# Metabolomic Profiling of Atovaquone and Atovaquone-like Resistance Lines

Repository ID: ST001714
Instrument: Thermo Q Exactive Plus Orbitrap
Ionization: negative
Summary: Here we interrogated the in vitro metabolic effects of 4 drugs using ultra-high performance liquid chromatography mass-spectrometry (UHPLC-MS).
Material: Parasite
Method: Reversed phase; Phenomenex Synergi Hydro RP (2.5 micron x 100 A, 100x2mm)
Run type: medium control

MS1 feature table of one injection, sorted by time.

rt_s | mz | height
491 | 142.917 | 1.6e5
491 | 140.919 | 1.5e5
491 | 162.841 | 1.5e5
491 | 162.920 | 9.4e4
491 | 344.059 | 8.8e4
492 | 143.912 | 1.1e5
492 | 178.859 | 9.5e4
493 | 141.914 | 1.1e5
493 | 161.889 | 1.1e5
493 | 160.922 | 9.7e4
497 | 127.017 | 1.8e5
500 | 164.839 | 1.0e5
501 | 127.017 | 2.0e5
501 | 178.859 | 9.0e4
502 | 159.030 | 3.1e5
506 | 156.895 | 8.4e4
506 | 192.958 | 6.6e5
506 | 100.934 | 6.6e5
506 | 299.006 | 5.8e5
506 | 216.092 | 5.2e5
506 | 186.966 | 4.6e5
506 | 211.074 | 4.3e5
506 | 160.998 | 4.2e5
506 | 119.035 | 4.1e5
506 | 234.976 | 3.9e5
506 | 180.088 | 3.7e5
506 | 112.986 | 3.4e5
506 | 305.023 | 3.4e5
506 | 162.077 | 3.0e5
506 | 202.987 | 3.0e5
506 | 198.975 | 2.9e5
506 | 129.056 | 2.9e5
506 | 156.991 | 2.8e5
506 | 284.155 | 2.8e5
506 | 209.004 | 2.5e5
506 | 145.087 | 2.4e5
506 | 194.955 | 2.3e5
506 | 117.929 | 2.3e5
506 | 135.045 | 2.3e5
506 | 201.025 | 2.2e5
